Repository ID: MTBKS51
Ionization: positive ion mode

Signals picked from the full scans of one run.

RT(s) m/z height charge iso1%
572 128.956 8.9e1 - -
572 111.988 3.8e1 - -
572 288.294 5.0e1 - -
576 186.962 1.1e2 - -
577 102.018 4.5e1 - -
578 154.995 6.3e1 - -
585 184.991 3.9e1 - -
586 182.978 5.3e1 - -
587 186.963 1.1e2 - -
589 139.992 3.9e1 - -
593 182.984 4.3e1 - -
598 346.298 9.0e1 1 29
598 186.966 8.6e1 - -
599 154.991 5.5e1 - -
600 141.962 5.9e1 - -
601 346.299 1.4e2 - -
601 182.979 5.5e1 - -
602 297.249 4.4e1 - -
603 337.237 5.0e1 - -
604 346.301 1.3e2 1 27
604 337.243 5.7e1 - -
604 297.245 4.1e1 1 30
605 191.185 6.6e1 - -
606 186.965 9.9e1 - -
606 135.121 6.6e1 - -
608 149.958 4.0e1 - -
609 376.308 4.9e1 - -
610 390.326 8.6e1 1 34
610 139.990 4.2e1 - -
610 184.992 4.2e1 - -
611 381.268 3.9e1 - -
611 182.980 4.9e1 - -
613 111.987 4.0e1 - -
617 191.187 5.4e1 - -
621 135.123 3.8e1 - -
623 141.965 9.0e1 - -
623 354.287 6.1e1 - -
624 184.991 4.3e1 - -
625 182.982 4.9e1 - -
630 186.964 1.0e2 - -
630 128.956 7.4e1 - -
631 184.990 4.3e1 - -
632 139.992 4.2e1 - -
633 390.329 4.3e1 - -
634 154.996 5.1e1 - -
641 154.993 4.7e1 - -
642 354.289 4.8e1 - -
645 128.958 5.7e1 - -
648 128.956 6.3e1 - -
649 186.966 9.1e1 - -
651 154.993 5.3e1 - -
656 186.963 7.9e1 - -
662 186.962 8.9e1 - -
662 149.959 4.6e1 - -
666 182.980 5.9e1 - -
669 184.990 5.2e1 - -
670 186.967 9.0e1 - -
671 154.989 4.8e1 - -
675 141.965 7.7e1 - -
676 186.966 8.4e1 - -
678 154.992 4.0e1 - -
679 113.968 8.3e1 - -
681 130.013 6.6e1 - -
681 139.992 5.5e1 - -
684 186.964 9.0e1 - -
691 335.283 4.5e1 - -
692 184.993 6.5e1 - -
693 141.965 7.4e1 - -
694 154.997 4.0e1 - -
696 139.991 5.4e1 - -
697 115.969 3.9e1 - -
699 186.964 7.3e1 - -
700 182.977 5.5e1 - -
704 616.468 4.2e1 - -
705 572.441 6.1e1 - -
709 154.994 4.0e1 - -
710 396.335 5.3e1 - -
710 410.353 4.2e1 - -
711 529.415 3.9e1 - -
711 616.454 4.5e1 - -
712 440.357 1.1e2 - -
712 186.967 8.2e1 - -
713 186.964 7.3e1 - -
714 130.013 5.8e1 - -
714 485.394 4.2e1 - -
715 379.311 5.6e1 - -
715 410.347 5.4e1 - -
715 423.339 3.8e1 - -
716 542.420 3.8e1 - -
716 184.991 6.7e1 - -
716 410.357 5.0e1 - -
717 485.387 4.6e1 - -
719 130.974 4.0e1 - -
719 141.001 3.8e1 - -
720 335.284 7.8e1 - -
721 141.967 6.5e1 - -
721 529.409 4.1e1 - -
722 529.421 4.7e1 - -
723 616.464 5.6e1 1 42
723 366.327 5.2e1 - -
